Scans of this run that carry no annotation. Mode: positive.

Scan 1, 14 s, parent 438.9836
404.004 99
403.009 999
396.995 101
382.020 57
381.023 258
302.833 37
272.868 49
256.824 103
255.031 42
254.827 34
222.901 44
206.893 109
198.860 55
196.860 44
191.036 44
80.948 134

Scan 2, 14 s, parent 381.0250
381.023 243
324.732 36
323.023 69
266.860 32
264.860 30
262.918 74
256.034 30
254.812 39
232.911 55
228.026 40
208.891 61
207.015 44
206.891 64
204.055 138
203.052 999
199.988 53
198.861 90
196.863 57
182.890 33
164.930 61
140.901 34
82.945 73
80.948 174

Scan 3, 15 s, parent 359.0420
359.042 999
323.020 11
315.052 44
313.028 16
302.037 17
301.036 51
298.993 11
297.043 10
287.059 39
271.062 25
270.048 20
269.048 143
257.049 17
255.036 40
238.039 12
226.004 38
205.983 9
204.020 17
200.991 11
199.986 30
180.900 11
179.024 12
178.061 11
178.005 9
132.003 16
112.898 22
82.944 10
80.949 26

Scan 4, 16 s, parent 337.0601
337.061 999
299.252 8
279.057 76
261.049 9
247.062 33
240.940 7
235.064 22
233.049 41
233.023 6
222.044 9
221.083 9
221.054 16
217.054 12
204.023 178
203.075 50
203.046 18
189.059 19
187.044 7
184.971 6
178.006 18
175.043 9
159.019 7
146.020 47
138.051 13
132.002 25
104.991 10
96.923 12
90.981 12

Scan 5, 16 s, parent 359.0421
359.042 999
341.041 19
341.020 20
315.046 32
301.040 90
299.008 14
287.053 29
282.981 20
282.955 14
270.051 18
269.047 243
257.047 62
255.027 41
243.025 25
228.030 14
227.010 30
226.001 21
204.023 22
199.987 34
178.008 35
166.917 16
160.031 20
138.049 23
134.018 16
132.003 45
126.973 14
98.921 21
82.943 14

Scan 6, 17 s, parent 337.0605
337.061 999
294.077 8
293.069 10
280.054 10
279.056 125
265.064 12
261.045 23
247.061 18
235.060 16
233.053 32
221.085 12
221.048 10
217.054 22
206.093 6
204.023 89
203.076 58
189.059 10
178.007 24
177.056 7
175.040 11
160.030 8
159.026 9
158.917 6
156.024 9
146.019 28
138.051 14
134.019 8
132.003 32

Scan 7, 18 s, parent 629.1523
629.156 101
339.062 34
338.064 102
337.061 999
315.079 135

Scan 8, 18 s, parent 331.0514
331.051 999
329.089 24
329.030 27
307.035 24
306.068 28
305.063 130
288.058 31
287.056 111
287.004 26
269.043 94
243.064 92
225.055 98
221.072 24
219.062 32
217.084 24
211.068 45
203.051 54
196.050 26
191.043 26
190.038 28
190.002 25
166.970 24
157.027 24
152.973 23
143.021 24
128.000 41
125.984 30
96.918 41

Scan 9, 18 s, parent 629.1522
629.154 66
338.064 115
337.061 999
315.078 131

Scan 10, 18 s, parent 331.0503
331.049 999
306.062 40
305.063 201
288.054 24
287.053 189
275.997 24
269.044 66
261.073 47
243.981 35
243.065 143
234.032 30
231.063 39
225.053 164
222.953 22
207.042 51
203.052 26
200.021 32
199.077 34
197.994 21
184.974 24
172.023 26
166.963 24
150.997 26
144.034 21
128.002 36
126.025 22
84.962 34
80.946 22

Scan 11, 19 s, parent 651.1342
651.136 247
360.046 82
359.042 563
316.081 112
315.079 999
269.044 48

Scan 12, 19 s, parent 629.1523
629.152 62
338.064 161
337.061 999
315.080 116

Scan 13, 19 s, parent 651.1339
651.135 277
403.008 39
360.042 73
359.041 586
337.061 32
316.079 136
315.079 999
269.047 42

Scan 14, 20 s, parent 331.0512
331.052 999
306.072 37
305.063 130
305.004 34
304.973 29
289.052 34
287.057 210
271.063 48
261.068 31
249.071 33
243.094 44
243.065 142
227.033 44
225.056 135
225.015 31
217.089 33
213.045 38
207.043 44
206.983 44
203.054 72
191.015 33
190.022 43
172.029 50
167.017 28
165.011 43
151.061 51
150.063 31
124.008 59

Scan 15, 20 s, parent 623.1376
623.137 317
558.029 38
541.009 45
540.005 326
477.992 115
475.990 55
457.004 35
413.978 41
349.964 64
349.052 98
337.061 146
332.055 137
331.951 46
331.048 999
330.943 36
329.953 66
315.075 70
310.940 38
305.060 36
289.943 73
287.946 37
287.049 129
274.931 85
269.934 37
247.931 40
207.952 41
199.073 60

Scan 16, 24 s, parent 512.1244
396.999 47
382.026 54
381.019 72
361.033 45
353.035 36
349.056 170
337.055 100
332.037 95
331.043 999
323.995 45
309.039 64
306.081 79
293.110 38
287.052 107
279.061 54
277.041 38
254.007 57
249.082 86
232.096 34
201.051 34
183.049 36
182.081 43
176.066 97
171.048 38
149.016 54

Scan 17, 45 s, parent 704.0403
645.005 229
644.005 999
630.863 31
616.954 46
599.768 38
578.364 58
489.873 60
457.932 87
444.867 44
420.984 31
382.774 55
164.921 32
84.081 49
83.021 49

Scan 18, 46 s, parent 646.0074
644.012 999
643.875 36
643.813 40
624.874 34
601.915 37
599.877 39
571.970 54
571.292 34
554.883 32
520.707 45
511.828 63
510.750 66
482.880 33
457.015 36
442.764 36
369.035 34
359.962 39

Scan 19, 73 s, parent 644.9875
643.300 515
642.713 999
622.950 969
610.965 636
584.866 726
584.765 484
578.771 545
575.640 939
526.970 878
516.780 696
449.885 636
398.875 545
132.987 999

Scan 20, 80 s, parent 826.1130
781.499 81
767.060 71
737.526 51
731.078 64
721.027 58
695.186 75
678.774 56
645.062 34
644.017 249
643.940 49
624.032 81
623.033 253
622.228 36
622.028 999
621.948 64
494.004 75
485.061 69
477.980 41
441.011 36
249.065 92
247.931 60
205.095 412
188.067 304
130.057 79

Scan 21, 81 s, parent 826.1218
768.965 36
753.942 38
722.803 56
694.853 33
691.999 53
649.041 43
644.009 92
624.040 36
623.026 302
622.253 34
622.026 999
612.821 36
562.469 53
545.546 35
540.010 56
501.038 31
457.982 60
331.957 44
290.902 43
287.942 33
285.171 42
209.117 36
207.071 52
205.098 102
203.049 44
189.070 34
188.070 399
146.061 38

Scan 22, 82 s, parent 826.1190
696.875 33
691.882 40
687.646 58
644.015 60
623.034 117
622.031 999
621.982 135
620.960 32
567.921 37
561.059 32
455.985 71
419.804 35
417.048 54
269.931 48
249.063 132
227.085 50
206.913 48
205.096 284
203.055 39
188.775 35
188.070 204
80.948 34

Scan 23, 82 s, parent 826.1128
776.488 38
772.047 34
735.951 53
713.371 48
709.150 40
689.045 49
682.969 89
644.026 57
643.955 37
624.023 77
623.440 38
623.036 206
622.032 999
621.973 112
540.993 48
537.122 34
495.999 51
476.008 72
466.003 43
413.973 43
395.972 49
373.965 59
221.067 53
205.096 378
203.057 41
189.074 85
188.068 83
175.033 41

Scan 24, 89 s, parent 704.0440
687.240 47
647.021 68
646.006 56
645.020 282
644.958 61
644.013 999
634.740 63
622.077 93
598.981 61
557.926 105
554.072 56
547.135 49
447.764 40
426.950 54
420.969 65
400.941 61
249.063 47
205.100 93

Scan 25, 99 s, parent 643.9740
640.202 384
635.406 365
546.776 576
534.948 979
530.928 634
520.837 384
497.923 576
484.771 327
484.221 518
437.073 307
428.777 999
423.959 461
175.029 807

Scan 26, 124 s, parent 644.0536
624.255 999
622.026 387
582.737 510
518.841 347
506.135 489
505.977 530
472.798 713
412.819 591
392.844 693
388.852 836
343.102 408
224.025 449

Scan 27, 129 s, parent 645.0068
645.016 999
566.868 134
526.147 107
524.861 150
512.925 188
493.038 161
477.762 86
475.829 145
448.859 145
410.082 107
390.985 177
356.853 134
298.040 199
254.913 161
168.977 134

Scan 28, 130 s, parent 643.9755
582.830 356
565.777 288
557.752 423
541.928 271
540.774 999
522.890 542
497.885 457
484.838 406
467.015 559
447.496 745
430.895 576
415.121 474
408.945 525
388.992 373
386.023 373
366.838 271
330.942 576
227.949 457
175.034 644
83.021 491

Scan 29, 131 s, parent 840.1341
818.685 99
770.426 76
749.285 61
707.622 73
667.860 102
662.811 125
650.853 76
648.784 93
645.021 73
644.012 999
624.920 50
606.693 108
577.673 84
575.827 47
563.229 105
532.458 102
526.925 61
241.010 96

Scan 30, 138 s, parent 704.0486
684.815 33
646.011 39
645.013 185
644.927 37
644.081 71
644.011 999
642.927 63
554.263 59
502.832 37
488.915 53
487.760 67
472.424 63
449.890 69
332.922 116
262.100 45
249.069 57
143.057 49

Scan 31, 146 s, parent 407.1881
407.185 999
405.257 91
374.982 51
374.921 106
350.181 91
288.984 66
288.920 94
287.004 72
195.949 106
134.962 139

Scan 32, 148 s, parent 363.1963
363.199 999
361.255 95
337.995 105
333.243 87
326.980 74
314.995 72
308.986 72
303.130 100
301.138 49
279.013 72
246.977 85
228.971 77

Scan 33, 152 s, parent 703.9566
701.830 64
674.580 65
674.020 60
666.370 61
645.014 326
644.010 999
632.304 57
608.320 59
607.985 61
607.662 59
565.311 55
525.309 53
491.271 70
356.192 52
292.103 90
275.099 70
274.090 695
205.078 69
204.080 226
201.127 80
197.043 104
186.072 55
179.036 73
167.033 154
138.053 92
126.051 98
121.024 52
84.046 65

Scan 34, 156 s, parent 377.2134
377.212 999
359.047 135
338.688 164
296.001 85
281.079 72
278.053 113
276.976 98
265.049 104

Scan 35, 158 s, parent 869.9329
756.896 146
756.647 213
744.369 112
718.568 112
703.897 121
657.226 188
523.121 137
459.149 134
428.251 216
391.206 112
300.188 194
293.109 134
292.102 392
276.132 149
275.099 252
274.091 999
264.736 131
256.080 143
253.129 140
228.135 134
204.087 267
201.122 216
197.043 252
196.980 118
186.072 128
185.043 112
179.029 140
172.063 115

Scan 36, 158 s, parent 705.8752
703.900 565
686.149 128
685.890 336
685.629 141
682.358 165
656.922 131
645.019 235
644.015 999
636.843 151
626.884 141
588.790 124
568.314 128
556.654 131
543.765 124
510.758 185
483.246 124
456.250 128
421.226 124
382.209 124
357.208 178
334.193 148
327.983 148
298.169 128
274.092 138
269.153 151
254.144 124
201.124 168
173.130 357

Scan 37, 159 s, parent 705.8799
705.879 210
703.893 380
645.012 232
644.012 999
618.881 103
617.842 151
595.308 101
594.991 92
568.018 151
552.036 85
520.282 85
519.789 273
492.271 175
491.775 85
488.811 107
470.260 105
469.924 129
468.756 90
461.245 85
411.225 114
341.180 120
285.156 94
226.110 90
204.086 188
202.128 94
201.126 223
200.125 90
173.128 284

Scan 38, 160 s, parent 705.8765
703.889 69
646.009 127
645.016 423
644.013 999
643.949 91
633.711 100
622.008 73
614.315 76
595.337 82
587.663 100
587.339 107
568.348 100
567.997 80
524.946 73
520.289 125
519.773 100
486.878 120
483.246 82
456.745 167
456.251 91
356.190 102
278.174 67
229.133 78
186.055 69
174.131 78
173.135 109
169.130 80
141.140 85

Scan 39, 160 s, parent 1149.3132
1149.303 999
1147.443 87
1147.155 109
1146.031 72
1143.571 105
1143.382 121
1137.252 83
1127.177 101
1125.530 75
1125.359 79
1124.980 89
1107.246 107
1053.782 75
1030.964 105
1009.094 101
959.042 77
876.407 75
856.047 95
588.242 99
465.772 81
231.059 81
226.152 70
215.101 141
186.053 70
130.055 81

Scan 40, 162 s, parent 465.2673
465.267 999
463.260 76
429.042 71
424.794 103
397.033 73
396.972 65
354.981 52
288.134 68
287.126 142
284.999 49
284.854 79
80.949 44

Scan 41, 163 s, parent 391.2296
391.227 999
389.207 91
370.970 53
350.984 76
347.181 61
343.251 40
338.001 44
335.053 45
329.048 51
319.982 36
312.059 51
295.044 38
293.926 38
268.027 42
260.965 63
237.115 59
201.124 61
90.976 78

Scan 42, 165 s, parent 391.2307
391.229 999
389.214 58
375.171 67
370.051 91
346.821 48
302.158 43
294.990 74
289.954 74
289.148 61
264.960 65
263.047 71
241.031 63

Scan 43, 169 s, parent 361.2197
361.219 999
359.222 106
344.970 58
344.324 102
340.847 106
330.857 102
330.150 99
316.083 51
305.031 77
279.073 144
274.928 86
253.074 80
213.012 115
211.073 96
116.066 77

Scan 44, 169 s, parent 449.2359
449.241 999
444.018 54
424.208 79
405.991 63
391.219 76
386.182 76
364.015 89
350.886 79
346.999 89
345.975 76
325.937 159
324.231 98
317.008 63
300.103 67
271.095 111
257.214 79
254.032 95
230.840 54
200.902 101
197.124 86
132.991 149

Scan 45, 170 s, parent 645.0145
628.027 880
528.849 666
522.924 666
515.165 880
504.858 452
471.108 976
468.740 571
467.186 547
464.186 761
445.866 428
420.823 452
414.805 690
366.023 642
358.989 714
332.787 500
306.055 571
299.047 666
254.148 690
235.906 999
191.110 619
80.948 833

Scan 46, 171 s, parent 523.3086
523.307 999
521.294 94
452.170 91
440.826 64
438.939 51
434.908 61
425.807 67
416.841 73
373.128 54
331.212 91
326.831 58
300.322 70
299.168 61
299.031 103
238.039 85
235.124 112
170.000 124

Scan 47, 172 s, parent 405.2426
405.244 999
403.222 55
369.069 71
344.940 63
321.007 57
302.926 71
250.109 90
228.937 98
222.130 93
219.083 96
201.884 63
182.030 98
178.026 93
114.126 65
80.950 115

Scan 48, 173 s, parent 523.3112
523.308 999
521.292 133
521.126 58
510.275 39
505.263 57
502.755 42
469.358 55
469.041 29
464.901 32
448.847 60
443.057 28
434.930 47
427.943 44
408.868 26
406.911 31
393.740 44
389.131 55
385.462 50
380.883 31
366.975 32
366.921 38
352.051 72
350.935 37
340.998 42
290.939 37
249.109 50
201.974 51
150.931 31

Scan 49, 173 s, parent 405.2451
405.247 999
403.220 50
395.961 68
383.997 38
383.015 56
377.013 113
363.249 38
357.025 91
349.385 81
347.960 66
341.011 60
335.153 46
310.069 50
292.897 32
288.943 64
271.075 79
204.130 46

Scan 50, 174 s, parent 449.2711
449.267 999
447.249 71
388.910 86
383.969 116
363.144 83
363.018 68
359.207 46
343.011 66
342.144 73
288.925 56
286.921 68
263.138 83
259.077 51
175.032 76
133.049 109

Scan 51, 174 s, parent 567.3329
567.334 999
548.236 53
509.986 66
500.690 43
459.749 58
446.302 48
443.143 50
421.033 71
415.917 73
406.141 93
403.006 45
390.794 61
389.234 108
366.959 86
347.177 83
332.042 101
308.997 108
283.248 71
251.119 76
190.829 91
185.098 76
154.992 50

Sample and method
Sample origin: Homo sapiens
MS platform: maXis
Study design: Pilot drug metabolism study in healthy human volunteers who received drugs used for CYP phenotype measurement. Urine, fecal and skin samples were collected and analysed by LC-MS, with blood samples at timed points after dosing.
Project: DrugMetabolism
Keywords: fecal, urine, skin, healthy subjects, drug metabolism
